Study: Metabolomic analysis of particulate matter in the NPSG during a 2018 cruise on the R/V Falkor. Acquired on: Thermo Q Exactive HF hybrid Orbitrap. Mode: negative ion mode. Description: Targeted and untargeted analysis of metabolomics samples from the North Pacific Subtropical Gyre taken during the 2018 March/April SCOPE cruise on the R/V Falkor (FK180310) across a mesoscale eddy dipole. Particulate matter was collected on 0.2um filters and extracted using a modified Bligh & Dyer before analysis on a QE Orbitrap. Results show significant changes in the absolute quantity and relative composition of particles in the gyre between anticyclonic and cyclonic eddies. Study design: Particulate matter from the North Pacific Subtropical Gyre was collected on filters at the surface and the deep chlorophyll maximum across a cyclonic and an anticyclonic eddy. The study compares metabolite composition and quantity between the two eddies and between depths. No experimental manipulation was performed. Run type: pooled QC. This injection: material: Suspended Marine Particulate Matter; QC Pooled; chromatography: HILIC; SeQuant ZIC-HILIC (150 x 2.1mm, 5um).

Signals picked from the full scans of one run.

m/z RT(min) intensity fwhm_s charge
203.056 6.70 1.7e5 61 -
133.015 6.72 3.1e5 14 -
60.870 6.73 6.5e5 13 -
283.119 6.73 1.0e5 11 -
90.009 6.73 1.0e5 10 -
60.957 6.75 2.0e5 15 -
111.019 6.75 1.9e5 20 -
243.088 6.75 1.5e5 23 -
261.135 6.75 1.1e5 20 -
131.035 6.76 2.2e5 7 -
247.083 6.76 1.3e5 24 -
82.040 6.78 3.7e5 5 -
307.140 6.78 2.5e5 23 -
138.066 6.78 2.3e5 18 -
329.161 6.78 1.3e5 12 -
172.957 6.79 4.6e5 98 -
194.905 6.79 1.3e5 27 -
137.035 6.79 1.3e5 22 -
127.075 6.79 1.1e5 24 -
158.008 6.79 1.0e5 14 -
299.114 6.79 9.5e4 10 -
60.957 6.81 2.9e5 33 -
227.451 6.81 2.0e5 27 -
169.086 6.81 1.3e5 5 -
199.134 6.81 1.1e5 6 -
331.177 6.82 1.1e5 21 -
60.974 6.84 2.3e5 58 -
144.975 6.84 1.1e5 6 -
102.055 6.85 1.3e5 24 -
348.870 6.85 1.1e5 13 -
137.940 6.85 9.3e4 4 -
175.061 6.87 3.2e5 57 -
124.051 6.87 2.3e5 8 -
303.145 6.87 1.7e5 16 -
123.901 6.88 2.9e5 80 -
227.454 6.88 1.9e5 16 -
249.098 6.88 1.7e5 56 -
105.935 6.88 1.6e5 6 -
261.098 6.88 1.3e5 30 -
311.169 6.88 9.3e4 6 -
